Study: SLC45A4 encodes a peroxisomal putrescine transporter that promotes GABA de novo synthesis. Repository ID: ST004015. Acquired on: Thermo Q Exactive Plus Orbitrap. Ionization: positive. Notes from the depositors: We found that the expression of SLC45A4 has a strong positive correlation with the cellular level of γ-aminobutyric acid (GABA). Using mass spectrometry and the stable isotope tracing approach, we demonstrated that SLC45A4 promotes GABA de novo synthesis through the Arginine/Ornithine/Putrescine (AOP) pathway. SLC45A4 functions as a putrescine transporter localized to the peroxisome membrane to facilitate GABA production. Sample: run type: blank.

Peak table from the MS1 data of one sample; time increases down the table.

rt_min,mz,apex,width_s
0.50,238.166,2.9e4,8
0.50,184.133,2.2e4,3
0.51,179.994,3.0e4,15
0.51,309.282,2.7e4,5
0.51,143.081,2.6e4,2
0.51,176.023,2.6e4,11
0.51,322.005,2.6e4,5
0.51,316.226,2.5e4,3
0.51,84.064,2.2e4,2
0.51,172.097,3.1e4,38
0.51,300.113,2.8e4,2
0.51,414.953,2.7e4,2
0.51,284.946,2.5e4,3
0.52,325.142,3.7e4,39
0.52,532.160,2.6e4,5
0.52,440.937,2.4e4,2
0.52,127.123,3.0e4,3
0.52,296.206,2.6e4,3
0.52,602.919,2.5e4,2
0.53,289.916,2.9e4,5
0.54,244.263,2.8e4,2
0.54,296.918,2.5e4,8
0.54,257.135,3.2e4,8
0.54,296.170,2.9e4,5
0.55,296.927,3.6e4,62
0.55,218.107,3.1e4,9
0.55,139.050,3.1e4,3
0.55,274.273,2.8e4,6
0.55,389.214,2.7e4,8
0.55,520.945,2.5e4,3
0.55,316.001,3.6e4,32
0.55,342.238,3.2e4,2
0.55,202.056,3.1e4,24
0.55,154.946,3.0e4,8
0.55,203.032,2.6e4,3
0.55,248.965,2.4e4,3
0.56,80.948,2.6e4,6
0.56,157.133,2.6e4,2
0.57,251.046,4.0e4,59
0.57,229.068,3.0e4,11
0.57,444.959,2.6e4,2
0.57,186.043,2.3e4,2
0.58,167.013,3.2e4,5
0.58,185.080,3.0e4,12
0.58,95.061,3.0e4,4
0.58,162.005,2.7e4,3
0.58,135.080,2.6e4,3
0.58,132.065,2.4e4,3
0.58,155.117,3.7e4,12
0.59,424.962,3.6e4,7
0.59,270.278,3.2e4,15
0.59,381.933,3.0e4,4
0.59,225.109,2.9e4,15
0.59,172.112,2.9e4,14
0.59,363.227,2.5e4,8
0.59,120.056,2.3e4,2
0.59,292.284,3.2e4,6
0.60,195.031,3.7e4,56
0.60,225.195,3.2e4,4
0.60,463.937,2.8e4,6
0.60,480.978,2.5e4,3
0.61,392.906,2.7e4,4
0.61,82.053,2.4e4,3
0.61,141.138,3.0e4,5
0.61,132.089,2.7e4,2
0.61,238.166,2.6e4,3
0.61,101.079,2.5e4,2
0.61,322.005,2.4e4,2
0.62,172.169,3.1e4,10
0.62,414.953,2.9e4,5
0.62,289.292,2.4e4,2
0.62,110.060,3.6e4,24
0.62,167.055,3.3e4,33
0.62,101.108,3.1e4,2
0.62,114.128,2.9e4,10
0.62,139.050,2.6e4,4
0.62,296.206,2.6e4,4
0.62,84.064,2.4e4,6
0.62,144.174,2.3e4,3
0.63,162.005,3.0e4,3
0.63,229.198,2.8e4,5
0.63,213.969,2.8e4,13
0.63,80.948,2.2e4,2
0.64,179.994,3.0e4,4
0.64,201.073,2.5e4,1
0.64,203.032,2.4e4,8
0.65,242.961,3.5e4,25
0.65,503.976,3.4e4,56
0.65,258.169,2.6e4,2
0.65,463.937,2.6e4,7
0.65,179.128,2.2e4,2
0.65,286.248,3.1e4,7
0.65,132.065,2.9e4,3
0.65,157.133,2.8e4,5
0.65,84.912,2.4e4,6
0.66,115.075,2.9e4,6
0.66,274.273,2.8e4,13
0.66,218.153,2.8e4,3
0.66,143.081,2.3e4,3
0.66,180.138,3.6e4,16
